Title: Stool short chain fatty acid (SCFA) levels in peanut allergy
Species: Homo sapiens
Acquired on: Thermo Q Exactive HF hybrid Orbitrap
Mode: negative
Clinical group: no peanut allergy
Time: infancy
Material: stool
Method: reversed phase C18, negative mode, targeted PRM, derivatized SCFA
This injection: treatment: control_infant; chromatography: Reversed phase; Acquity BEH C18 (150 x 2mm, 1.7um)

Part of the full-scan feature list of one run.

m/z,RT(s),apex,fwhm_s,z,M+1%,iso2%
232.7631,490,1.0e4,2,-,-,-
272.8988,490,9.4e3,2,-,-,-
175.9679,490,9.3e3,3,-,-,-
286.9697,490,8.6e3,2,-,-,-
388.8913,490,6.8e3,2,-,-,-
235.9442,490,2.5e4,6,-,-,-
265.1089,490,2.1e4,3,-,-,-
294.9849,490,1.1e4,3,-,-,-
322.0478,491,1.8e4,1,-,-,-
396.8912,491,1.6e4,5,-,-,-
228.1252,491,1.6e4,3,-,-,-
154.9952,491,1.4e4,4,-,-,-
257.9135,491,2.6e4,5,-,-,-
317.0036,491,2.4e4,3,-,-,-
154.9177,491,2.3e4,5,-,-,-
152.9245,491,2.0e4,5,-,-,-
443.8658,491,1.7e4,2,-,-,-
174.9135,491,1.4e4,2,-,-,-
359.8711,491,1.1e4,4,-,-,-
199.8989,491,2.3e4,3,-,-,-
200.9327,491,2.1e4,19,-,-,-
248.9187,492,2.6e4,6,-,-,-
351.9692,492,2.6e4,5,-,-,-
436.0219,492,2.3e4,4,-,-,-
252.9964,492,2.2e4,5,-,-,-
305.0335,492,2.0e4,5,-,-,-
183.0268,492,1.9e4,3,-,-,-
208.9313,492,1.9e4,3,-,-,-
361.9980,492,1.7e4,2,-,-,-
317.9513,492,1.6e4,5,-,-,-
250.1448,492,2.8e4,67,-,-,-
300.9319,492,2.5e4,9,-,-,-
307.0314,492,2.4e4,4,-,-,-
327.9212,492,2.4e4,69,-,-,-
260.0775,492,2.4e4,5,-,-,-
395.0199,492,2.2e4,5,-,-,-
263.0049,492,1.8e4,5,-,-,-
327.0012,492,2.5e4,4,-,-,-
180.8989,492,2.5e4,9,-,-,-
210.9367,492,1.5e4,3,-,-,-
289.0999,493,2.6e4,4,-,-,-
176.9513,493,2.5e4,3,-,-,-
159.0653,493,2.3e4,69,-,-,-
400.0143,493,2.1e4,4,-,-,-
263.1568,493,1.8e4,3,-,-,-
325.0321,493,1.6e4,4,-,-,-
371.0380,493,1.5e4,3,-,-,-
318.9997,493,1.5e4,5,-,-,-
174.0013,493,1.4e4,3,-,-,-
339.0876,493,2.6e4,4,-,-,-
301.1232,493,2.6e4,4,-,-,-
362.9410,493,2.4e4,4,-,-,-
361.0823,493,2.3e4,5,-,-,-
332.9222,493,1.7e4,12,-,-,-
357.1861,494,2.7e4,4,-,-,-
320.0653,494,2.5e4,4,-,-,-
443.8654,494,1.6e4,3,-,-,-
289.1016,494,1.6e4,4,-,-,-
396.8911,494,2.0e4,2,-,-,-
259.0623,494,1.9e4,3,-,-,-
445.1845,494,1.6e4,2,-,-,-
352.1515,494,1.3e4,2,-,-,-
181.9463,494,2.7e4,5,-,-,-
297.9007,494,1.9e4,2,-,-,-
311.9345,494,1.5e4,33,-,-,-
176.8165,494,1.3e4,12,-,-,-
193.9261,494,1.0e4,6,-,-,-
199.0582,495,1.5e4,37,-,-,-
220.9128,495,1.5e4,3,-,-,-
162.0187,495,1.2e4,8,-,-,-
235.9909,495,1.1e4,7,-,-,-
208.9323,495,1.9e4,2,-,-,-
180.9228,495,1.4e4,15,-,-,-
261.0098,495,1.4e4,1,-,-,-
198.9222,495,1.1e4,61,-,-,-
169.0497,495,8.7e3,3,-,-,-
286.0874,495,2.6e4,3,-,-,-
226.0504,495,1.7e4,2,-,-,-
171.1019,495,1.5e4,18,-,-,-
174.9143,495,1.3e4,2,-,-,-
197.9225,495,1.9e4,61,-,-,-
322.9743,495,1.2e4,2,-,-,-
241.0538,495,1.2e4,15,-,-,-
298.8874,495,1.1e4,2,-,-,-
210.9830,495,1.1e4,2,-,-,-
265.0305,495,1.1e4,1,-,-,-
235.9441,496,2.7e4,61,-,-,-
443.2573,496,1.8e4,2,-,-,-
195.0598,496,9.7e3,4,-,-,-
235.8609,496,8.1e3,2,-,-,-
290.8735,496,7.2e3,58,-,-,-
168.9481,496,6.8e3,58,-,-,-
197.0813,496,9.5e3,3,-,-,-
294.8852,496,7.6e3,28,-,-,-
411.8550,496,5.9e3,7,-,-,-
188.9325,496,7.8e3,58,-,-,-
363.8696,496,7.0e3,58,-,-,-
193.9316,496,6.1e3,2,-,-,-
160.8918,496,6.1e3,58,-,-,-
316.8747,496,5.3e3,1,-,-,-
222.9059,497,5.5e3,9,-,-,-
154.9178,497,1.8e4,52,-,-,-
190.8877,497,6.3e3,52,-,-,-
244.8879,497,6.0e3,5,-,-,-
297.1166,498,1.7e4,5,-,-,-
445.1116,498,1.6e4,2,-,-,-
172.0971,498,1.2e4,61,-,-,-
229.1079,498,1.0e4,46,-,-,-
180.9294,498,7.3e3,7,-,-,-
351.9009,498,6.3e3,7,-,-,-
204.9662,498,5.4e3,8,-,-,-
377.8670,498,5.1e3,2,-,-,-
299.0959,498,5.1e3,8,-,-,-
199.9391,498,7.3e3,58,-,-,-
328.8946,498,6.7e3,45,-,-,-
309.8701,498,6.4e3,34,-,-,-
160.9145,498,7.9e3,55,-,-,-
316.8874,498,6.7e3,33,-,-,-
174.9146,499,1.2e4,3,-,-,-
485.2218,499,5.5e3,2,-,-,-
223.9018,499,9.5e3,22,-,-,-
229.1442,499,6.5e3,4,-,-,-
249.9346,499,5.7e3,12,-,-,-
390.9017,499,5.7e3,4,-,-,-
323.0571,499,2.2e4,8,-,-,-
256.0729,500,2.6e4,9,-,-,-
156.9243,500,1.1e4,50,-,-,-
175.9679,500,9.6e3,60,-,-,-
228.9938,500,8.3e3,34,-,-,-
198.0788,500,7.6e3,21,-,-,-
294.9855,500,7.6e3,7,-,-,-
282.9536,500,6.8e3,13,-,-,-
166.9258,500,6.7e3,2,-,-,-
182.8959,500,5.8e3,11,-,-,-
228.1601,500,2.7e4,4,1,18,-
154.8975,500,1.2e4,61,-,-,-
159.8930,500,6.4e3,9,-,-,-
325.0943,500,8.1e3,2,-,-,-
179.0342,500,6.9e3,37,-,-,-
190.0139,500,6.8e3,3,-,-,-
299.0264,500,2.4e4,3,-,-,-
257.0654,500,9.7e3,8,-,-,-
363.0428,500,9.1e3,2,-,-,-
157.0861,500,6.6e3,10,-,-,-
399.9200,501,8.4e3,59,-,-,-
171.8312,501,8.2e3,4,-,-,-
305.9177,501,7.5e3,56,-,-,-
165.0184,501,1.4e4,61,-,-,-
199.9207,501,1.0e4,60,-,-,-
235.8617,501,9.7e3,6,-,-,-
248.0676,501,9.1e3,3,-,-,-
181.9369,501,8.4e3,22,-,-,-
240.9107,501,8.0e3,43,-,-,-
337.8891,501,6.2e3,19,-,-,-
224.9989,501,1.8e4,62,-,-,-
280.0939,501,1.7e4,4,-,-,-
174.9141,501,1.4e4,4,-,-,-
271.1553,501,5.9e3,3,-,-,-
207.9182,502,5.7e3,19,-,-,-
387.1148,502,5.6e3,5,-,-,-
385.9392,502,5.1e3,4,-,-,-
358.1414,502,1.4e4,17,-,-,-
345.9019,502,5.1e3,3,-,-,-
248.9186,502,2.0e4,53,-,-,-
254.9169,502,1.6e4,39,-,-,-
261.0591,502,8.2e3,7,-,-,-
358.8611,502,5.8e3,15,-,-,-
411.8939,502,5.6e3,14,-,-,-
400.9096,503,1.2e4,9,-,-,-
309.8796,503,1.1e4,55,-,-,-
327.9740,503,8.8e3,59,-,-,-
224.8827,503,7.7e3,25,-,-,-
242.8747,503,7.3e3,2,-,-,-
174.9963,503,1.3e4,4,-,-,-
341.1064,503,1.2e4,10,-,-,-
225.1668,503,7.4e3,5,-,-,-
154.0136,503,6.7e3,13,-,-,-
369.8611,503,5.5e3,8,-,-,-
181.0160,503,8.2e3,11,-,-,-
385.9762,504,1.3e4,3,-,-,-
219.8623,504,5.6e3,8,-,-,-
209.9209,504,5.5e3,15,-,-,-
156.0657,504,5.2e3,2,-,-,-
427.1797,504,1.4e4,2,-,-,-
325.1116,504,8.4e3,12,-,-,-
171.8311,504,7.9e3,3,-,-,-
425.1257,504,7.7e3,15,-,-,-
228.0956,504,5.6e3,3,-,-,-
389.8918,504,5.3e3,8,-,-,-
207.0658,505,8.6e3,11,-,-,-
243.9560,505,6.1e3,30,-,-,-
316.1978,505,6.0e3,3,-,-,-
266.9101,505,5.8e3,9,-,-,-
257.1395,505,1.1e4,8,-,-,-
180.9292,505,7.1e3,6,-,-,-
210.9495,505,5.9e3,14,-,-,-
356.1621,505,5.6e3,14,-,-,-
292.8705,505,6.0e3,22,-,-,-
292.9090,506,1.0e4,50,-,-,-
274.9603,506,8.6e3,58,-,-,-
229.0715,506,5.2e3,6,-,-,-
174.9142,506,1.4e4,4,-,-,-
259.1551,506,1.1e4,5,-,-,-
172.9818,506,5.2e3,5,-,-,-
235.8613,506,8.5e3,6,-,-,-
160.8411,506,7.1e3,56,-,-,-
377.8672,506,5.1e3,7,-,-,-
338.0996,507,1.7e4,4,-,-,-
498.2899,507,1.1e4,3,-,-,-
245.1028,507,5.3e3,2,-,-,-
222.8856,507,7.7e3,58,-,-,-
358.1778,507,5.7e3,8,-,-,-
344.1619,507,2.5e4,11,-,-,-
242.8747,507,6.5e3,3,-,-,-
488.8288,507,5.1e3,9,-,-,-
345.1547,507,9.0e3,6,-,-,-
171.8310,507,7.1e3,7,-,-,-
411.1462,508,1.8e4,5,-,-,-
185.0812,508,1.2e4,32,-,-,-
345.1712,508,7.9e3,8,-,-,-
217.8652,508,2.8e4,60,-,-,-
349.9375,508,2.6e4,60,-,-,-
417.1168,508,1.4e4,2,-,-,-
342.1463,508,8.6e3,8,-,-,-
204.9662,508,5.3e3,5,-,-,-
391.1767,509,5.4e3,4,-,-,-
243.1600,509,6.3e3,13,-,-,-
200.9190,509,6.3e3,50,-,-,-
172.8295,509,5.1e3,3,-,-,-
241.8919,510,2.3e4,60,-,-,-
433.8711,510,1.4e4,62,-,-,-
368.0865,510,1.1e4,3,-,-,-
180.9291,510,7.7e3,9,-,-,-
156.9149,510,5.3e3,20,-,-,-
265.9106,510,1.5e4,59,-,-,-
209.8333,510,1.5e4,59,-,-,-
293.8850,511,1.5e4,60,-,-,-
247.9236,511,1.3e4,60,-,-,-
414.0922,511,7.6e3,3,-,-,-
277.9065,511,6.1e3,4,-,-,-
265.1479,511,5.3e3,5,-,-,-
464.8786,511,5.1e3,10,-,-,-
286.9082,511,8.4e3,59,-,-,-
365.8892,511,5.3e3,2,-,-,-
267.8869,511,5.4e3,6,-,-,-
166.9258,512,5.3e3,8,-,-,-
174.9140,512,1.4e4,5,-,-,-
171.8310,512,8.0e3,4,-,-,-
290.9033,512,5.4e3,20,-,-,-
190.0139,512,6.5e3,9,-,-,-
193.9316,512,5.7e3,41,-,-,-
411.8550,513,6.3e3,19,-,-,-
294.0734,513,7.4e3,3,-,-,-
179.9019,513,6.3e3,5,-,-,-
351.9010,513,5.3e3,10,-,-,-
331.1552,513,8.2e3,9,-,-,-
175.0604,514,5.3e3,4,-,-,-
255.1238,514,1.1e4,14,-,-,-
170.8324,514,9.8e3,57,-,-,-
325.9011,514,8.6e3,50,-,-,-
295.8818,514,5.3e3,2,-,-,-
299.0958,514,8.2e3,8,-,-,-
172.9818,514,5.9e3,12,-,-,-
181.9312,514,5.5e3,4,-,-,-
201.0762,514,5.2e3,3,-,-,-
174.9961,514,1.3e4,5,-,-,-
162.8382,514,6.9e3,55,-,-,-
356.8307,514,5.5e3,10,-,-,-
242.8748,515,6.7e3,4,-,-,-
301.9344,515,5.7e3,5,-,-,-
204.9662,515,5.2e3,13,-,-,-
267.8480,515,1.2e4,60,-,-,-
398.8868,515,7.0e3,25,-,-,-
430.9285,515,5.4e3,4,-,-,-
297.1167,515,1.3e4,6,-,-,-
174.0013,515,9.4e3,60,-,-,-
169.0862,515,6.1e3,19,-,-,-
153.9323,516,5.2e3,11,-,-,-
156.0657,516,5.8e3,32,-,-,-
190.0139,516,6.2e3,3,-,-,-
180.9288,517,7.0e3,15,-,-,-
266.9100,517,5.7e3,6,-,-,-
271.1552,517,5.8e3,10,-,-,-
386.8624,517,5.2e3,12,-,-,-
307.8905,517,1.1e4,56,-,-,-
213.1128,517,7.6e3,28,-,-,-
320.8710,517,5.2e3,3,-,-,-
241.8823,517,1.5e4,61,-,-,-
369.9058,517,6.6e3,52,-,-,-
488.8288,518,5.5e3,6,-,-,-
247.0835,518,5.4e3,2,-,-,-
261.8924,518,1.2e4,57,-,-,-
284.9247,518,7.3e3,57,-,-,-
437.8487,518,6.4e3,46,-,-,-
293.0895,518,5.4e3,2,-,-,-
171.8312,519,9.8e3,8,-,-,-
385.9391,519,5.6e3,16,-,-,-
353.1430,519,1.1e4,9,-,-,-
282.9497,519,7.3e3,30,-,-,-
222.0517,519,6.9e3,3,-,-,-
229.1443,519,6.0e3,18,-,-,-
447.2215,520,1.1e4,13,-,-,-
322.8932,520,6.1e3,10,-,-,-
325.1117,520,5.6e3,10,-,-,-
456.1277,520,8.5e3,2,-,-,-
390.8746,520,6.8e3,55,-,-,-
229.9370,520,5.6e3,23,-,-,-
337.8891,520,5.5e3,8,-,-,-
201.9318,520,5.5e3,27,-,-,-
179.9020,521,7.0e3,27,-,-,-
469.9811,521,6.3e3,2,-,-,-
187.0137,521,5.4e3,35,-,-,-
212.1005,521,2.3e4,16,-,-,-
409.0672,521,1.3e4,3,-,-,-
436.0861,521,1.2e4,3,-,-,-
441.0779,521,1.0e4,3,-,-,-
330.1464,521,6.3e3,5,-,-,-
411.0642,521,6.2e3,1,-,-,-
310.1604,521,5.5e3,2,-,-,-
280.0884,521,5.3e3,15,-,-,-
204.9562,522,5.5e3,30,-,-,-
358.8610,522,6.2e3,11,-,-,-
258.1064,522,5.5e3,6,-,-,-
255.8220,522,1.4e4,59,-,-,-
174.9962,522,1.4e4,5,-,-,-
413.2007,522,9.2e3,3,-,-,-
171.8308,522,8.4e3,2,-,-,-
181.0156,522,8.0e3,7,-,-,-
218.9340,522,6.5e3,32,-,-,-
339.1272,522,6.0e3,11,-,-,-
283.1011,522,5.9e3,5,-,-,-
292.8705,522,5.7e3,5,-,-,-
392.8698,522,5.4e3,11,-,-,-
273.1345,522,5.4e3,2,-,-,-
167.1069,523,1.1e4,16,-,-,-
219.9497,523,9.3e3,58,-,-,-
316.8969,523,5.6e3,5,-,-,-
426.1960,523,1.7e4,3,1,31,-
257.1030,523,2.9e4,16,-,-,-
241.1322,523,7.9e3,4,-,-,-
451.2705,523,2.1e4,2,1,27,-
173.1176,524,7.3e3,49,-,-,-
171.9463,524,6.0e3,34,-,-,-
269.1395,524,5.6e3,13,-,-,-
411.8938,524,5.3e3,15,-,-,-
347.0726,524,1.0e4,16,-,-,-
171.8311,524,8.5e3,6,-,-,-
345.9018,524,6.8e3,31,-,-,-
253.9550,525,1.3e4,60,-,-,-
174.9153,525,7.9e3,3,-,-,-
468.8969,525,7.8e3,8,-,-,-
409.1306,525,5.5e3,8,-,-,-
159.8930,525,5.2e3,9,-,-,-
269.0563,525,5.2e3,5,-,-,-
209.9349,525,8.4e3,60,-,-,-
329.8385,525,7.8e3,58,-,-,-
209.9209,525,6.2e3,12,-,-,-
297.2442,525,6.2e3,6,-,-,-
373.1505,525,1.0e4,7,-,-,-
215.0921,525,6.2e3,34,-,-,-
282.9536,525,6.1e3,6,-,-,-
152.0343,525,5.3e3,16,-,-,-
174.9138,526,1.3e4,6,-,-,-
198.0927,526,1.3e4,3,-,-,-
199.8991,526,1.2e4,56,-,-,-
165.8935,526,1.0e4,59,-,-,-
235.8609,526,8.9e3,6,-,-,-
464.8787,526,5.8e3,26,-,-,-
259.9094,526,5.6e3,4,-,-,-
259.0136,526,5.4e3,34,-,-,-
370.8867,526,1.3e4,60,-,-,-
362.8758,526,1.1e4,60,-,-,-
425.1621,526,9.7e3,5,-,-,-
153.9323,527,5.2e3,4,-,-,-
171.0192,527,5.2e3,2,-,-,-
209.9209,527,5.8e3,4,-,-,-
174.9976,527,1.1e4,3,-,-,-
273.1345,527,6.4e3,14,-,-,-
387.1147,527,5.9e3,6,-,-,-
398.8868,527,5.1e3,2,-,-,-
167.8358,528,2.6e4,57,-,-,-
438.8741,528,7.3e3,57,-,-,-
297.0610,528,6.8e3,6,-,-,-
169.8328,528,2.3e4,57,-,-,-
299.1600,528,1.2e4,8,-,-,-
386.8625,528,5.4e3,4,-,-,-
323.1687,528,5.1e3,3,-,-,-
171.8310,528,7.8e3,3,-,-,-
247.0741,528,7.6e3,17,-,-,-
389.8918,528,5.1e3,4,-,-,-
469.2809,529,1.2e4,2,-,-,-
342.9476,529,9.7e3,40,-,-,-
419.1073,529,8.2e3,2,-,-,-
322.8931,529,5.1e3,2,-,-,-
236.0674,529,5.1e3,2,-,-,-
356.1111,530,1.2e4,2,-,-,-
288.1030,530,6.4e3,2,-,-,-
200.1286,530,5.2e3,4,-,-,-
237.8974,530,6.8e3,59,-,-,-
201.9056,531,1.4e4,59,-,-,-
